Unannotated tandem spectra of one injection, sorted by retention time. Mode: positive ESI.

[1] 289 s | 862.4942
<pre>
• 169.140: 50%
• 183.156: 17%
• 211.151: 28%
• 231.177: 43%
• 338.139: 52%
• 409.210: 44%
• 437.204: 65%
• 438.206: 18%
• 441.309: 24%
• 862.488: 100%
</pre>

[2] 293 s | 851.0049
<pre>
• 169.141: 51%
• 183.156: 25%
• 211.151: 34%
• 231.177: 54%
• 338.139: 62%
• 409.210: 63%
• 437.204: 100%
• 438.208: 26%
• 441.309: 34%
• 550.288: 29%
</pre>

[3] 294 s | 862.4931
<pre>
• 169.140: 37%
• 211.150: 23%
• 231.177: 35%
• 338.138: 43%
• 409.211: 38%
• 437.204: 64%
• 438.207: 19%
• 441.309: 19%
• 550.289: 18%
• 862.487: 100%
</pre>

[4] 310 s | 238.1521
<pre>
• 108.088: 5%
• 109.074: 8%
• 119.094: 8%
• 136.119: 26%
• 148.082: 24%
• 150.136: 5%
• 162.099: 9%
• 178.130: 100%
• 179.132: 16%
• 238.150: 11%
</pre>

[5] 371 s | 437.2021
<pre>
• 303.124: 100%
</pre>

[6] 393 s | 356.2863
<pre>
• 96.089: 12%
• 124.084: 3%
• 142.094: 26%
• 143.095: 5%
• 170.086: 3%
• 310.278: 100%
• 311.282: 24%
• 312.285: 4%
</pre>

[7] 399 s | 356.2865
<pre>
• 96.088: 8%
• 98.070: 5%
• 142.094: 23%
• 310.279: 100%
• 311.280: 26%
• 356.289: 5%
</pre>

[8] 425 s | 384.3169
<pre>
• 124.122: 8%
• 133.073: 11%
• 152.114: 10%
• 170.124: 25%
• 198.117: 7%
• 216.129: 3%
• 338.309: 100%
• 339.312: 27%
• 340.313: 3%
• 384.311: 10%
</pre>

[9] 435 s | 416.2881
<pre>
• 108.088: 8%
• 136.083: 10%
• 154.092: 12%
• 182.088: 15%
• 184.081: 8%
• 202.096: 26%
• 322.279: 6%
• 370.280: 100%
• 371.283: 15%
• 416.283: 10%
</pre>

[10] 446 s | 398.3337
<pre>
• 98.068: 4%
• 138.136: 12%
• 156.073: 5%
• 166.130: 4%
• 184.140: 24%
• 212.135: 5%
• 230.144: 3%
• 352.325: 100%
• 353.328: 21%
• 398.329: 11%
</pre>

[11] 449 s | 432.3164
<pre>
• 120.090: 3%
• 172.119: 16%
• 200.113: 11%
• 218.123: 46%
• 219.127: 6%
• 246.117: 7%
• 264.126: 3%
• 386.306: 100%
• 387.311: 26%
• 432.311: 8%
</pre>

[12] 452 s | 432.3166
<pre>
• 172.119: 14%
• 200.115: 10%
• 218.124: 43%
• 219.127: 7%
• 246.119: 7%
• 264.128: 3%
• 386.308: 100%
• 387.311: 24%
• 388.314: 3%
• 432.313: 10%
</pre>

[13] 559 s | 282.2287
<pre>
• 106.072: 5%
• 134.104: 67%
• 135.108: 7%
• 170.100: 2%
• 210.133: 12%
• 211.142: 12%
• 212.144: 3%
• 282.226: 100%
</pre>

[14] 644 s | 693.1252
<pre>
• 223.070: 3%
• 402.984: 5%
• 417.034: 2%
• 420.989: 3%
• 693.117: 100%
</pre>

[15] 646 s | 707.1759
<pre>
• 223.071: 15%
• 285.013: 15%
• 299.069: 17%
• 300.067: 14%
• 301.062: 13%
• 355.074: 26%
• 356.074: 15%
• 357.069: 33%
• 361.029: 17%
• 707.169: 100%
</pre>

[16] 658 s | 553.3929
<pre>
• 369.208: 3%
• 551.369: 4%
• 553.387: 100%
</pre>

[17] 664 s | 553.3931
<pre>
• 369.206: 5%
• 551.375: 35%
• 553.390: 100%
</pre>

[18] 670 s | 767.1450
<pre>
• 299.065: 6%
• 355.070: 7%
• 400.985: 9%
• 401.989: 6%
• 402.983: 10%
• 418.997: 7%
• 419.996: 7%
• 420.997: 7%
• 491.051: 6%
• 767.136: 100%
</pre>

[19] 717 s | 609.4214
<pre>
• 369.210: 3%
• 441.230: 4%
• 442.236: 1%
• 479.265: 1%
• 609.417: 100%
</pre>

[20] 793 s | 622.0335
<pre>
• 269.942: 3%
• 331.955: 5%
• 393.976: 4%
• 413.981: 5%
• 475.996: 5%
• 477.991: 7%
• 540.006: 21%
• 541.006: 4%
• 558.019: 5%
• 622.030: 100%
</pre>

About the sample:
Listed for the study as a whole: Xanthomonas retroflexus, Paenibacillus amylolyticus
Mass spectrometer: microTOF LC
Sample: time: 24 h; medium: 50% tryptic soy agar; extract: pooled methanol, butanol and ethyl acetate
Data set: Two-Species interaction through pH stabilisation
